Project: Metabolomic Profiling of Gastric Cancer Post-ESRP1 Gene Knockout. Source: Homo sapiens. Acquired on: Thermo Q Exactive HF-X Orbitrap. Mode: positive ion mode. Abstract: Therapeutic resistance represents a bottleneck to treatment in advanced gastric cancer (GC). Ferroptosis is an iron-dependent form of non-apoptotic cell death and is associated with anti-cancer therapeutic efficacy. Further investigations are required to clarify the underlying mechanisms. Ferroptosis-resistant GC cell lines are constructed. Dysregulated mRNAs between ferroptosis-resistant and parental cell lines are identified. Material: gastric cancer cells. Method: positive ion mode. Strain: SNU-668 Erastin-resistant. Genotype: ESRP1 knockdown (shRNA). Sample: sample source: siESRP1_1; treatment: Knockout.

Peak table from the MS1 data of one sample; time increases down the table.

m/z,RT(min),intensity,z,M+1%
792.4899,7.26,9.0e5,-,-
644.5075,7.26,7.9e5,-,-
282.1955,7.27,1.1e6,-,-
138.9063,7.27,9.5e5,-,-
651.4274,7.28,9.9e5,-,-
355.0692,7.29,1.3e6,-,-
379.1905,7.29,1.0e6,-,-
112.8959,7.29,1.4e7,-,-
225.2088,7.29,8.1e6,-,-
855.1679,7.29,4.4e6,1,57
122.0965,7.29,2.3e6,-,-
259.1512,7.29,1.9e6,-,-
282.3661,7.29,1.0e6,-,-
474.3526,7.29,9.1e5,-,-
837.1940,7.30,4.4e6,1,80
102.1245,7.30,3.2e6,-,-
246.1388,7.30,2.3e6,-,-
301.1616,7.31,9.0e5,-,-
432.2793,7.31,8.9e5,-,-
853.1688,7.32,5.7e6,1,84
102.1467,7.32,3.1e6,-,-
319.1510,7.33,4.6e6,-,-
241.2214,7.33,4.4e6,-,-
716.5211,7.33,1.8e6,1,45
857.1665,7.33,1.5e6,1,41
449.5341,7.33,1.1e6,-,-
365.1566,7.33,1.1e6,-,-
92.4691,7.33,8.5e5,-,-
449.3299,7.33,2.3e6,-,-
282.2646,7.33,1.8e6,-,-
738.5031,7.33,1.3e6,1,68
690.5057,7.33,9.9e5,-,-
594.3892,7.34,1.7e6,-,-
657.4837,7.34,1.5e6,-,-
537.1651,7.34,9.0e5,-,-
102.1242,7.35,2.7e6,-,-
208.9181,7.35,1.3e6,-,-
251.1612,7.35,1.1e6,-,-
157.0834,7.35,8.1e5,-,-
281.8422,7.36,1.2e6,-,-
267.2558,7.36,1.1e6,-,-
216.9224,7.36,1.0e6,-,-
449.1907,7.36,9.4e5,-,-
394.3003,7.37,1.4e6,-,-
772.5231,7.37,1.4e6,-,-
301.8102,7.37,1.1e6,-,-
206.8937,7.37,1.1e6,-,-
376.2392,7.37,1.1e6,-,-
102.1355,7.37,1.0e6,-,-
416.2143,7.37,9.8e5,-,-
88.0972,7.37,8.7e5,-,-
121.9745,7.37,8.6e5,-,-
102.1320,7.37,3.0e6,-,-
102.1090,7.37,2.9e6,-,-
641.5113,7.37,2.1e6,1,64
449.3883,7.37,2.0e6,-,-
266.8765,7.37,1.6e6,-,-
222.8676,7.37,1.5e6,-,-
382.7935,7.37,1.1e6,-,-
355.7746,7.37,1.1e6,-,-
249.8865,7.37,9.4e5,-,-
158.9640,7.37,8.4e5,-,-
407.2758,7.37,8.3e5,-,-
107.9670,7.38,9.8e6,-,-
685.4345,7.38,8.9e6,1,45
275.1190,7.38,6.1e6,-,-
764.5352,7.38,3.9e6,1,51
282.2715,7.38,3.8e6,-,-
724.5273,7.38,2.7e6,1,48
746.5083,7.38,2.3e6,1,64
223.8837,7.38,1.6e6,-,-
768.4892,7.38,1.3e6,-,-
283.8393,7.38,1.3e6,-,-
138.9064,7.38,1.2e6,-,-
516.2945,7.38,1.2e6,-,-
160.0862,7.38,1.1e6,-,-
784.4633,7.38,8.9e5,-,-
663.4525,7.39,1.1e7,1,41
764.5726,7.39,1.1e7,1,61
750.5584,7.39,7.4e6,1,59
701.4086,7.39,3.7e6,1,49
106.9508,7.39,2.1e6,-,-
165.9253,7.39,2.0e6,-,-
369.3507,7.39,1.5e6,-,-
232.8964,7.39,1.4e6,-,-
449.5342,7.39,1.0e6,-,-
458.7229,7.39,9.8e5,-,-
502.3153,7.39,8.6e5,-,-
90.9770,7.40,7.0e6,-,-
214.8358,7.40,1.8e6,-,-
148.0966,7.40,1.6e6,-,-
116.8910,7.40,1.5e6,-,-
225.8808,7.40,1.2e6,-,-
171.0990,7.40,8.0e5,-,-
98.9190,7.40,7.4e6,-,-
123.9408,7.40,6.4e6,-,-
239.1613,7.40,1.7e6,-,-
198.8619,7.40,1.4e6,-,-
224.8646,7.40,1.0e6,-,-
406.6822,7.40,8.5e5,-,-
